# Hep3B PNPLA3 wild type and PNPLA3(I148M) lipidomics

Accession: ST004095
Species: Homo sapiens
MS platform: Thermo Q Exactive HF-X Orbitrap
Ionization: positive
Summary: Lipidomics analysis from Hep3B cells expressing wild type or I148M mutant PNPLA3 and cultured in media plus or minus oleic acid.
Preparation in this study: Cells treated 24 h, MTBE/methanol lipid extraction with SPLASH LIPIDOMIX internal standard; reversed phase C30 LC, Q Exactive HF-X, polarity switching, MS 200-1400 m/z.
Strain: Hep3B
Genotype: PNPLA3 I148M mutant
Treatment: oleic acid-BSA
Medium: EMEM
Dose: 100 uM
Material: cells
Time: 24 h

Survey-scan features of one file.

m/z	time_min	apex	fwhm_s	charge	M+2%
734.530	12.65	2.0e6	3	-	-
214.380	12.66	5.2e6	15	-	-
1557.664	12.66	2.1e6	3	-	-
692.522	12.67	5.9e6	8	-	-
841.579	12.67	2.1e6	9	-	-
786.490	12.69	7.2e6	11	2	-
786.735	12.69	4.6e6	15	-	-
786.182	12.69	3.9e6	18	1	-
1583.682	12.69	1.7e6	7	2	-
1177.881	12.69	1.6e6	7	-	-
1570.174	12.70	1.8e6	8	1	-
781.181	12.72	6.1e6	11	-	-
794.107	12.72	5.9e6	11	-	-
840.574	12.72	4.0e6	9	-	-
908.622	12.72	2.5e6	6	-	-
1594.177	12.72	1.7e6	6	-	-
757.622	12.73	7.0e6	9	1	-
797.589	12.73	2.5e6	8	-	-
631.566	12.73	2.4e6	6	-	-
762.550	12.73	2.0e6	6	-	-
891.593	12.73	1.2e6	4	-	-
814.560	12.75	1.7e6	10	-	-
1480.122	12.76	4.1e6	10	-	-
1436.068	12.78	6.3e6	8	1	44
882.606	12.78	5.0e6	6	1	-
740.520	12.78	3.7e6	5	1	-
787.020	12.78	3.3e6	16	1	-
606.549	12.78	2.8e6	11	-	-
865.579	12.78	2.6e6	5	-	-
824.555	12.78	1.8e6	10	-	-
756.552	12.82	2.0e6	13	-	-
1596.191	12.83	2.6e6	13	1	72
1902.920	12.86	2.1e6	8	-	-
744.933	12.86	1.7e6	7	-	-
1881.897	12.88	3.3e6	5	1	-
1868.390	12.88	1.2e6	5	2	-
838.622	12.89	3.9e6	28	-	-
1860.375	12.89	3.7e6	3	2	-
1882.403	12.89	2.4e6	4	-	-
1510.087	12.89	2.4e6	8	1	-
744.188	12.89	2.3e6	7	-	-
738.652	12.92	4.9e6	6	-	-
750.526	12.92	4.8e6	7	-	-
739.643	12.92	2.3e6	5	-	-
751.540	12.92	1.8e6	5	-	-
1872.374	12.92	1.1e6	4	-	-
526.430	12.93	1.2e6	6	-	-
764.542	12.95	4.4e6	11	1	-
1540.117	12.95	3.4e6	10	1	-
1006.860	12.95	1.1e6	37	-	-
1534.096	12.96	2.4e6	6	1	-
302.794	12.96	1.2e6	9	-	-
811.649	12.96	1.1e6	6	-	-
1580.165	12.98	3.0e6	15	1	49
1000.901	12.98	2.1e6	12	-	-
703.574	12.98	1.2e6	43	-	-
1563.119	12.99	4.4e6	11	1	-
214.383	12.99	2.3e6	8	-	-
1005.856	12.99	1.9e6	9	-	-
1908.372	12.99	1.7e6	4	-	-
1930.894	12.99	1.3e6	6	-	-
963.906	13.01	4.7e6	10	1	-
1561.112	13.01	2.0e6	9	-	-
1919.874	13.01	1.6e6	4	2	-
762.368	13.02	4.4e6	7	-	-
774.815	13.02	4.3e6	7	-	-
763.356	13.02	2.1e6	7	-	-
775.834	13.02	2.0e6	8	-	-
1932.378	13.02	1.6e6	4	-	-
1929.399	13.02	1.2e6	4	-	-
628.507	13.02	9.6e5	7	-	-
768.172	13.02	9.3e5	7	-	-
1578.148	13.04	2.8e6	11	1	-
806.505	13.04	1.7e6	7	-	-
1584.117	13.04	1.5e6	12	-	-
769.450	13.04	1.3e6	4	-	-
302.789	13.04	7.0e5	13	-	-
1562.116	13.05	4.8e6	11	-	-
1588.129	13.05	1.2e6	7	1	-
658.540	13.06	4.3e6	11	1	-
1486.084	13.06	1.8e6	9	1	-
1502.113	13.06	1.2e6	8	-	-
767.769	13.06	8.1e5	8	-	-
760.503	13.08	2.1e6	21	-	-
1585.121	13.08	1.6e6	11	-	-
578.522	13.08	1.5e6	5	-	-
786.490	13.08	1.5e6	18	-	-
540.534	13.08	1.2e6	5	-	-
1565.124	13.08	1.2e6	10	-	-
732.588	13.08	1.2e6	9	-	-
534.524	13.08	1.1e6	6	-	-
755.480	13.08	1.0e6	9	-	-
737.578	13.08	9.3e5	18	-	-
630.547	13.09	7.3e5	5	-	-
653.550	13.11	2.7e6	7	1	-
780.186	13.11	2.6e6	4	-	-
760.667	13.11	2.5e6	27	-	-
607.557	13.11	1.5e6	12	-	-
813.547	13.11	1.1e6	24	1	-
1550.123	13.11	7.0e5	6	-	-
888.647	13.11	6.2e5	8	-	-
733.621	13.12	4.8e6	15	1	17
339.289	13.12	3.3e6	9	-	-
667.529	13.12	2.0e6	10	-	-
866.590	13.12	1.6e6	9	1	-
833.586	13.12	1.4e6	18	-	-
818.578	13.12	1.3e6	18	-	-
1576.139	13.12	1.2e6	15	1	-
777.565	13.12	8.0e5	4	-	-
550.628	13.14	1.4e6	14	-	-
805.625	13.14	6.9e5	13	-	-
734.529	13.14	6.0e5	7	-	-
870.552	13.14	5.5e5	19	-	-
689.511	13.15	4.6e6	7	1	-
1449.088	13.15	1.2e6	7	1	55
828.574	13.15	1.2e6	7	-	-
385.274	13.15	9.5e5	7	-	-
786.419	13.15	8.0e5	12	-	-
858.597	13.15	6.3e5	18	-	-
832.583	13.17	2.5e6	22	-	-
760.648	13.17	1.9e6	5	-	-
751.594	13.17	8.3e5	9	-	-
824.556	13.18	3.4e6	21	1	31
686.562	13.18	3.0e6	10	-	-
705.485	13.18	2.3e6	8	1	29
754.616	13.18	2.1e6	57	-	-
1475.105	13.18	1.4e6	8	1	75
668.533	13.18	1.1e6	7	-	-
786.735	13.18	8.7e5	13	-	-
1569.163	13.18	8.1e5	8	-	-
828.507	13.18	7.7e5	15	-	-
1594.176	13.18	6.6e5	10	1	-
1518.143	13.18	6.0e5	11	-	-
551.632	13.20	9.6e5	10	-	-
838.558	13.20	5.8e5	28	-	-
835.602	13.21	2.2e6	41	-	-
804.621	13.21	1.2e6	29	-	-
214.383	13.21	9.7e5	9	-	-
1478.115	13.21	7.9e5	11	-	-
1506.138	13.23	8.4e5	15	-	-
1552.132	13.23	8.2e5	14	-	-
1533.153	13.23	7.1e5	6	-	-
821.625	13.23	5.9e5	18	-	-
766.536	13.24	3.9e6	9	1	-
794.605	13.24	2.5e6	16	1	-
1335.850	13.24	1.3e6	6	1	-
282.279	13.24	1.0e6	10	-	-
809.084	13.24	8.1e5	10	-	-
566.551	13.24	7.6e5	9	-	-
782.604	13.24	7.1e5	24	-	-
796.075	13.24	6.6e5	16	-	-
798.093	13.24	6.6e5	15	-	-
832.642	13.24	4.9e5	14	-	-
830.638	13.26	2.5e6	21	-	-
1488.098	13.26	1.2e6	7	1	59
1357.833	13.26	7.8e5	6	-	-
877.573	13.26	5.9e5	18	-	-
770.605	13.26	5.0e5	7	-	-
302.792	13.26	5.0e5	13	-	-
793.083	13.27	2.0e6	7	-	-
1482.902	13.27	1.6e6	7	1	34
1352.880	13.27	1.0e6	5	1	-
752.559	13.27	8.9e5	10	-	-
787.009	13.27	6.9e5	10	-	-
809.649	13.29	1.9e6	21	1	-
1148.766	13.29	6.5e5	6	1	-
369.351	13.30	5.1e5	10	-	-
660.556	13.32	1.3e6	11	-	-
876.569	13.32	1.0e6	20	-	-
1007.864	13.32	5.0e5	12	-	-
840.579	13.33	8.9e5	19	-	-
779.565	13.33	8.8e5	10	-	-
842.590	13.33	7.8e5	12	1	-
601.472	13.33	6.2e5	10	-	-
631.566	13.34	3.8e6	6	1	14
908.622	13.34	3.6e6	6	1	16
891.596	13.34	1.3e6	6	1	-
831.640	13.34	1.0e6	21	-	-
1028.917	13.34	7.8e5	27	-	-
771.636	13.34	7.7e5	13	-	-
913.578	13.34	6.0e5	5	-	-
208.039	13.34	5.2e5	56	-	-
730.662	13.34	5.0e5	21	-	-
760.689	13.36	5.4e5	7	-	-
725.687	13.36	5.3e5	14	-	-
1279.824	13.38	2.8e6	5	1	35
745.655	13.38	1.9e6	22	1	-
829.678	13.38	8.7e5	13	1	-
850.562	13.38	6.5e5	16	-	-
818.605	13.39	6.5e6	16	1	-
756.553	13.39	6.5e6	10	1	-
834.598	13.39	4.8e6	38	-	-
798.541	13.39	2.6e6	22	1	-
759.637	13.39	1.6e6	12	-	-
746.626	13.39	1.6e6	16	1	-
644.494	13.39	1.2e6	83	-	-
1027.914	13.39	1.1e6	13	-	-
944.557	13.39	8.4e5	18	-	-
802.574	13.39	5.7e5	8	-	-
1106.756	13.41	1.4e6	8	1	34
